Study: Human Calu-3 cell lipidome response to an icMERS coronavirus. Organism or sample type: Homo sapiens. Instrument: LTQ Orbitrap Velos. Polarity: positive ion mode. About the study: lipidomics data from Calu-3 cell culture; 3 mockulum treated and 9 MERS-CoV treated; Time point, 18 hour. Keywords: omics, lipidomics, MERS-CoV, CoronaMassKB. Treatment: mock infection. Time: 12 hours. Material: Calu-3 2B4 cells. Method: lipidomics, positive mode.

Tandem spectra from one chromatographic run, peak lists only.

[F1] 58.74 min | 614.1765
[223.0496,41];[283.0439,62];[355.1250,209];[356.1352,344];[357.1046,999];[358.0942,577];[359.0760,567];[373.1367,64];[581.1919,95];[597.3079,50]

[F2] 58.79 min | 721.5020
[183.9573,999];[184.9778,225];[581.6271,48];[598.6284,64];[663.5197,181]

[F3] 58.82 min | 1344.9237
[473.1015,210];[551.2994,179];[556.8558,148];[652.4792,186];[769.8253,209];[811.0578,213];[811.8128,204];[998.8107,193];[1051.2633,244];[1263.7588,442];
[1291.3862,231];[1303.2709,121];[1327.3619,577];[1328.2189,999]

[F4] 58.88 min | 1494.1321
[605.6526,705];[606.6335,999];[607.6294,474];[746.6006,470];[747.6721,722];[748.7638,354]

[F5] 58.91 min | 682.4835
[173.2087,59];[283.2853,111];[297.2717,129];[312.3856,59];[365.3947,58];[450.7337,49];[547.4721,86];[562.7408,59];[584.5921,112];[625.4374,55];
[646.7556,56];[663.5597,51];[664.7700,590];[665.7010,999]

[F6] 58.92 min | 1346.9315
[444.5422,283];[781.6293,349];[782.4987,196];[808.6455,310];[810.8599,999];[812.3356,73];[1101.3981,137];[1134.9897,96];[1286.9813,655];[1311.3132,336];
[1329.4783,374]

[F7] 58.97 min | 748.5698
[183.9982,173];[605.6044,94];[606.7322,154];[607.6360,999]

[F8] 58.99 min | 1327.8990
[439.2692,71];[440.2120,78];[495.3218,287];[496.3039,243];[497.2656,87];[551.3870,158];[552.3646,225];[553.3973,72];[607.4316,199];[608.4453,290];
[609.4637,126];[663.5146,591];[664.5122,999];[665.4891,553]

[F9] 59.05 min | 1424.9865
[606.7056,490];[707.7787,371];[746.5677,513];[762.5989,999];[789.7825,402];[790.6978,393];[810.6804,860];[836.7440,358];[877.7417,337];[1085.8727,370];
[1248.1780,421];[1331.8057,420];[1406.0830,501];[1407.5472,400]

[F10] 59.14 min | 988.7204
[353.2332,148];[646.8358,304];[663.7360,136];[810.8495,192];[826.0478,170];[826.7603,253];[828.0402,228];[926.9170,126];[927.6646,127];[928.8534,404];
[942.9330,134];[952.6983,217];[953.7534,238];[970.9064,999]

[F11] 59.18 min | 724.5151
[361.2858,319];[364.2921,999];[386.2864,62];[577.6301,173];[578.6461,68];[583.5720,51];[599.5812,206];[600.6051,345];[601.7246,44];[681.5859,602];
[706.6095,146]

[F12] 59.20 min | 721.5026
[184.0325,999];[185.0837,204];[579.6753,43];[580.7170,144];[703.1993,54];[703.9564,70]

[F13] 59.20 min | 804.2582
[142.1226,47];[184.0731,106];[237.0791,999];[311.0977,80];[387.2892,102];[605.5500,220]

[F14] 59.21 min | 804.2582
[237.0518,224];[387.3362,52];[418.3644,149];[605.6385,633];[619.6664,50];[755.1930,999];[760.6149,70]

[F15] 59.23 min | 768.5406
[120.9659,460];[146.9817,215];[164.0082,905];[184.0731,450];[250.2526,69];[265.2521,47];[341.3042,55];[441.2370,75];[563.5390,198];[585.5224,106];
[605.5497,914];[627.5309,999];[709.5131,358];[725.5078,230]

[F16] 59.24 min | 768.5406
[163.9558,49];[406.3737,72];[407.4084,88];[408.4052,42];[588.6985,66];[613.6844,58];[627.6624,846];[645.6786,56];[708.7603,84];[709.6440,877];
[725.5978,999]

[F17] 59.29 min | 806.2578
[184.0732,69];[237.0791,999];[238.0796,276];[239.0756,280];[311.0977,55]

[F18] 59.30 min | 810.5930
[146.9819,999];[184.0733,625];[467.2537,55];[605.5508,460];[606.5536,104];[627.5320,743];[628.5356,173];[751.5238,248];[752.5285,62];[810.6022,89]

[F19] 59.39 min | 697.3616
[305.2809,184];[323.3111,999];[339.9919,324];[680.2459,549]

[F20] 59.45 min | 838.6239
[183.9917,679];[653.6752,501];[654.6767,126];[655.6789,135];[777.6505,50];[778.6902,616];[779.6534,999]

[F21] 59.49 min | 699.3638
[305.3660,225];[306.3797,96];[307.3463,94];[323.3274,999];[324.3358,486];[325.3647,504];[340.0331,208];[340.9849,160];[342.0350,244];[680.7053,108];
[681.7800,355];[682.4211,866]

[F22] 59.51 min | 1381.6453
[355.2548,116];[544.6027,75];[625.6035,66];[769.5061,107];[783.5148,103];[788.4622,65];[814.7220,999];[815.8761,89];[1073.6077,72];[1208.0823,87];
[1321.6005,129];[1355.4050,103];[1361.2966,85];[1372.7231,111]

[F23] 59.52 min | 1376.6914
[622.3510,531];[709.9333,546];[762.6982,554];[768.9723,350];[810.8357,999];[850.8303,392];[910.6182,300];[1006.4579,418];[1012.8475,338];[1156.9948,360];
[1157.6583,523];[1215.8757,369];[1344.9420,283];[1359.0186,388]

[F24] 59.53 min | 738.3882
[295.3165,105];[378.3480,71];[400.3589,56];[695.5829,999]

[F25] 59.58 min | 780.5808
[363.3249,248];[364.2704,500];[387.3180,164];[388.3182,269];[390.2919,350];[392.3402,642];[393.3190,751];[394.3008,299];[417.3643,313];[418.3232,999];
[421.3329,169];[639.6333,723];[721.5424,282];[762.6375,413]

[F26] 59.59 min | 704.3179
[184.0232,761];[185.0387,62];[339.3242,173];[341.3940,133];[364.3109,728];[365.2977,999];[366.3945,336];[378.3885,143];[563.6078,782];[605.7418,85];
[646.7247,59];[667.8615,55];[685.6625,301];[686.7294,683]

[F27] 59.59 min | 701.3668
[281.2739,113];[306.3767,130];[307.3047,125];[325.3650,750];[341.0718,107];[342.0536,423];[364.3945,536];[569.2795,224];[641.7474,525];[667.7658,104];
[672.6154,107];[682.4738,212];[683.7490,999];[684.5449,940]

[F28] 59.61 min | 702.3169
[102.0406,35];[339.7346,38];[598.6988,34];[686.4183,44];[702.3198,999]

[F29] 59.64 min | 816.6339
[184.0188,999];[185.0059,263];[185.9984,93];[631.6242,72];[693.5302,87];[757.6226,151];[773.5834,58]

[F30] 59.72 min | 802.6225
[184.0208,801];[386.3156,47];[603.6282,100];[660.7054,51];[661.6831,171];[678.6819,44];[679.6889,92];[758.6669,361];[759.6453,999]

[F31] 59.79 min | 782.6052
[95.0852,48];[146.9817,999];[184.0732,531];[392.3237,69];[393.3267,44];[417.3360,65];[418.3394,157];[419.3427,130];[577.4996,203];[577.5737,195];
[599.4929,390];[600.4965,53];[723.5305,548];[724.5362,71]

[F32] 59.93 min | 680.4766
[311.2405,97];[568.2819,103];[583.5818,100];[602.7268,60];[603.5955,66];[620.4692,134];[622.6339,90];[624.5411,295];[644.7429,180];[645.6977,105];
[661.6617,100];[662.5931,999];[663.5008,478];[671.9824,63]

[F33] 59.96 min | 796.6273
[184.0248,356];[654.9634,73];[655.6835,999];[736.6715,207];[737.6464,167];[752.6423,45]

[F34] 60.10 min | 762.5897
[184.0031,999];[184.9939,131];[294.3079,80];[621.6669,41];[637.6458,68];[638.6639,79];[663.5410,108]

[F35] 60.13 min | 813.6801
[184.0325,999];[207.9478,141];[606.6596,103];[627.7156,77];[628.6312,601];[714.8151,53];[715.5994,113];[725.6077,49];[726.7156,105];[752.6859,59];
[753.6338,358];[754.6694,133];[755.6977,49];[795.8230,101]

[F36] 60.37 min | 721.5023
[183.9650,999];[185.0826,209];[185.9918,45];[359.2930,76];[364.2257,149];[566.6541,43];[623.6507,54];[624.5865,42];[662.6117,48];[663.5167,72];
[679.6009,42];[703.8563,94];[704.6472,144];[705.5577,129]

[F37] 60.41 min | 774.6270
[184.0047,999];[184.9526,173];[505.4266,50]

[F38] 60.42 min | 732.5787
[184.0731,804];[339.2893,391];[340.2926,630];[341.2952,382];[364.2611,109];[365.2642,158];[366.2668,81];[367.3203,553];[368.3237,999];[369.3263,723];
[392.2918,69];[393.2953,105];[394.2982,61]

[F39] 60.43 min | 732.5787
[184.0335,130];[339.3204,109];[340.3217,183];[341.3126,127];[364.3119,761];[365.3015,999];[366.2860,512];[367.3548,193];[368.3522,353];[369.3440,223];
[392.3433,481];[393.3210,749];[394.3051,464];[714.6619,491]

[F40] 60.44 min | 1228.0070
[468.7039,104];[590.6945,139];[734.4312,108];[760.6395,999];[794.8926,122];[795.8122,201];[816.6570,171];[835.6528,108];[884.9911,167];[914.7178,103];
[1166.2637,157];[1168.1237,248];[1197.0348,155];[1210.2274,448]

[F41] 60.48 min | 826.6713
[120.9660,80];[164.0083,88];[184.0732,999];[185.0768,195];[186.0775,66];[222.0136,43];[335.3309,41];[487.2213,61];[685.5527,145];[783.5287,122]

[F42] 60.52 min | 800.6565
[183.9963,999];[184.9949,162];[659.6744,252];[740.7103,47];[757.5912,96];[782.8610,47]

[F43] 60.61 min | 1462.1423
[366.7580,84];[393.4286,396];[590.9570,114];[713.8108,156];[714.7535,148];[730.7798,541];[731.7236,999];[732.8071,681];[954.0372,118];[981.2087,279];
[982.1932,232];[983.0864,477];[1308.2102,97];[1335.4023,86]

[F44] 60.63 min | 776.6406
[184.0730,999];[185.0766,218];[186.0774,79]

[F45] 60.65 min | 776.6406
[184.0282,999];[185.0010,210];[186.0222,46];[652.7192,57]

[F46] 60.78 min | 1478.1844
[364.2629,168];[565.6501,164];[748.7971,363];[772.6676,224];[774.7650,999];[776.0276,463];[877.5631,673];[948.7867,135];[999.0261,188];[1065.9965,135];
[1112.7454,215];[1350.4780,375];[1420.3336,216];[1478.1877,632]

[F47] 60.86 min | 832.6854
[184.0007,205];[386.2982,69];[415.3427,94];[418.3469,234];[446.3656,184];[447.4627,281];[448.3622,168];[633.6431,241];[647.6476,176];[691.6238,999];
[773.5975,224];[789.5639,162];[803.4244,74];[814.7282,167]

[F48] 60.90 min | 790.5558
[183.9693,999];[184.9599,228];[185.9588,57];[605.5894,553];[649.5045,49];[747.5992,183]

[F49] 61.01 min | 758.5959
[97.1008,46];[184.0730,999];[339.2890,90];[340.2923,117];[341.2951,60];[366.3072,45];[367.3191,93];[368.3235,145];[369.3262,94];[393.3357,106];
[394.3391,209];[395.3418,153];[617.5854,259]

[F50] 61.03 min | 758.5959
[184.0112,105];[364.2877,197];[365.2930,247];[366.2894,126];[390.3306,119];[391.3323,161];[392.3286,124];[393.3311,114];[394.3667,127];[418.3470,75];
[419.3614,144];[420.3477,97];[617.6389,999];[740.6813,155]

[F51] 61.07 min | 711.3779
[319.3242,218];[337.3273,910];[339.9997,228];[442.3418,40];[564.5738,42];[565.6166,999];[586.6221,42];[587.6229,485];[590.7785,136];[591.6400,431];
[612.6140,112];[613.6837,157];[692.5914,58];[694.1478,528]

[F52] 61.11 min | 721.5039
[183.9865,999];[184.9581,101];[566.6988,48];[580.6897,75];[702.6667,45];[703.7375,96]

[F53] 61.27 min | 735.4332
[183.9816,311];[321.9939,285];[361.3825,312];[379.3821,999];[589.6091,71];[592.6753,45];[593.6504,117];[594.6136,116];[611.6071,114];[615.6428,45];
[637.6174,98];[717.8734,130];[718.4866,236]

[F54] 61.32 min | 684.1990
[147.0655,101];[149.0447,230];[207.0320,104];[221.0842,433];[225.0426,220];[239.0948,108];[281.0508,170];[285.0093,136];[299.0611,99];[341.0173,999];
[355.0693,627];[359.0280,581];[400.9839,157];[429.0880,387]

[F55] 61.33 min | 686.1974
[149.0447,460];[221.0841,673];[225.0428,366];[281.0506,254];[341.0173,933];[342.0179,583];[343.0150,999];[355.0693,561];[356.0701,352];[357.0672,637];
[359.0280,576];[360.0285,331];[361.0257,658];[431.0859,516]

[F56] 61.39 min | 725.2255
[361.3162,218];[362.4012,152];[364.3157,999];[365.2963,413];[600.7719,184];[601.7205,195];[605.4886,88];[627.7000,287];[666.6837,423];[667.5641,88];
[681.6857,600];[682.7159,317];[706.7626,192];[707.7596,337]

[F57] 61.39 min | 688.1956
[149.0446,374];[221.0840,418];[223.0797,300];[341.0168,373];[342.0174,381];[343.0149,999];[344.0153,409];[345.0125,377];[357.0669,623];[359.0612,283];
[361.0256,667];[362.0249,268];[431.0856,354];[433.0840,294]

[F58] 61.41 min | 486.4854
[164.1596,106];[221.2490,135];[354.3885,124];[402.4682,91];[404.7579,130];[426.4100,349];[428.2666,295];[437.8476,254];[441.5334,117];[442.4691,167];
[443.4940,178];[468.4483,999];[469.5527,995];[470.3232,448]

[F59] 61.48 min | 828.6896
[120.9659,198];[145.9977,47];[164.0083,284];[184.0731,999];[185.0767,49];[335.3305,90];[489.2371,122];[665.5853,61];[687.5679,261];[705.5783,45];
[785.5446,284]

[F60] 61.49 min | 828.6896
[183.9927,70];[442.3371,77];[629.6255,55];[666.7262,333];[687.6634,144];[705.6686,90];[785.6175,999]

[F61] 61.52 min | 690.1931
[149.0446,443];[151.0416,300];[184.0733,503];[223.0802,462];[343.0148,849];[344.0150,663];[345.0119,999];[357.0667,520];[358.0675,430];[359.0652,551];
[361.0272,559];[362.0246,436];[363.0233,664];[433.0833,322]

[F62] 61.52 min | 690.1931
[343.1295,84];[344.0273,84];[345.0296,124];[357.0894,130];[358.1834,84];[359.0921,168];[430.1114,68];[431.1315,343];[432.1619,425];[433.1375,999];
[434.1239,378];[435.1131,449];[671.7401,86];[672.7622,113]

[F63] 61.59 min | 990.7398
[380.2399,123];[648.6832,491];[796.6588,195];[808.7539,174];[828.7069,164];[846.7148,89];[850.7899,103];[908.7881,134];[930.3763,173];[931.2675,108];
[933.0269,112];[954.9150,151];[972.7617,999];[973.8726,177]

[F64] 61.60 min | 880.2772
[237.0759,155];[238.0805,48];[239.0633,43];[830.4606,156];[831.3258,999]

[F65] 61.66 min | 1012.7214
[850.6729,123];[851.6769,59];[1012.7255,999]

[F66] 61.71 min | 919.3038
[184.0731,999];[185.0769,156];[207.9986,65];[831.5852,58]

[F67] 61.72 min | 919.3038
[633.7614,55];[733.7866,53];[734.7549,42];[831.7765,76];[836.8578,149];[837.7795,999];[858.5573,176];[859.6513,177];[860.6299,66];[861.9855,57];
[900.8771,194];[901.8329,193]

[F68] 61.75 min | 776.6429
[183.9642,999];[184.9415,194];[185.9648,48];[652.6678,245]

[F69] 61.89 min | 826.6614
[184.0023,999];[184.9707,75];[221.9662,56];[627.6644,214];[685.7097,457];[725.5731,90];[767.6915,47]

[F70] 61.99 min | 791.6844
[184.0046,999];[184.9789,217];[185.9953,51];[606.7547,60];[773.8021,57]

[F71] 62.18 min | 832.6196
[183.9671,43];[359.2360,141];[387.2810,98];[420.3221,58];[446.3394,436];[472.3813,73];[474.3652,999];[633.6265,43];[691.6454,42];[789.5844,44];
[814.6503,181]

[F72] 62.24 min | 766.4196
[95.0851,48];[120.9660,141];[121.1009,45];[124.9996,60];[146.9817,181];[164.0082,118];[184.0730,999];[185.0763,54];[279.2679,55];[294.3153,87];
[295.3181,63];[322.3458,61];[323.3490,66];[668.4745,117]

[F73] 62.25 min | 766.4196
[184.0148,183];[406.4896,41];[625.6336,268];[641.6785,102];[668.5685,332];[707.5956,785];[723.6217,999];[748.7629,72];[749.7003,50]

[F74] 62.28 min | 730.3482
[339.3278,278];[364.3408,176];[367.4161,43];[392.3303,999];[712.6614,149]

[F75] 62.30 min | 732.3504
[183.9682,999];[340.2286,54];[365.2438,43];[392.3660,169];[393.3141,158];[394.3018,84];[591.7234,501];[672.6768,46];[714.6484,127]

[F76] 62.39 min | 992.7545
[650.7674,42];[668.6984,999];[810.5696,58];[830.5879,417];[974.7964,127];[975.8372,84]

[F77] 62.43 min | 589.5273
[265.2238,44];[278.2526,50];[289.1821,78];[307.3079,127];[529.4586,111];[531.4860,129];[543.6191,61];[553.5333,106];[557.6037,40];[571.5970,999];
[572.5192,121]

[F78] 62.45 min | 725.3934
[333.3183,229];[339.9837,250];[351.3077,999];[708.1830,404]

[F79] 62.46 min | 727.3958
[333.3632,240];[340.0448,186];[341.0696,128];[341.9656,201];[351.3351,999];[352.4275,359];[353.3430,549];[364.2900,133];[629.7167,72];[668.4672,191];
[669.6318,62];[684.0983,88];[709.1763,143];[710.2386,971]

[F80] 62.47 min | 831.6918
[183.9977,999];[669.7170,119];[690.6817,44];[787.6706,51];[788.6321,308];[813.7811,349]

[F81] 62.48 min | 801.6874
[183.9840,999];[184.9839,126];[661.6541,139];[759.6595,89];[783.7604,44];[784.7516,135]

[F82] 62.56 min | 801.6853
[184.0203,999];[660.6972,342];[783.7274,141]

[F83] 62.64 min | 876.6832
[184.0732,645];[876.6890,999]

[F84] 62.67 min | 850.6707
[184.0732,550];[185.0768,23];[850.6725,999]

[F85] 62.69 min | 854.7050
[184.0731,608];[185.0767,91];[670.6086,130];[671.6128,999];[794.6030,48];[795.6047,650]

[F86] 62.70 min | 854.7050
[183.9803,41];[655.5685,92];[794.7299,115];[795.6554,999];[811.7012,52];[836.7818,50]

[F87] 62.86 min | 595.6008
[310.3809,999];[311.3476,450];[312.3136,67];[327.4077,175];[328.3866,286];[329.3771,94];[576.6873,81];[577.6838,100]

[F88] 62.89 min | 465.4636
[373.4129,44];[391.4178,162];[411.4536,999];[447.4546,42]

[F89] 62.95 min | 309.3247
[309.2382,6];[309.2554,6];[309.2692,6];[309.3262,999];[309.3866,6]

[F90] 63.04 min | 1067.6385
[787.3303,212];[788.3335,140];[843.3928,932];[844.3958,709];[899.4552,999];[900.4575,915];[955.5179,914];[956.5198,946];[1011.5800,145];[1012.5835,178]

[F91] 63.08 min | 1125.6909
[522.5031,124];[800.3642,114];[881.8663,121];[924.0060,126];[1040.7872,140];[1063.1542,119];[1065.2054,255];[1066.0216,484];[1067.6514,999];[1069.8619,201];
[1081.8853,136];[1107.0518,415];[1108.0380,722];[1109.0181,112]
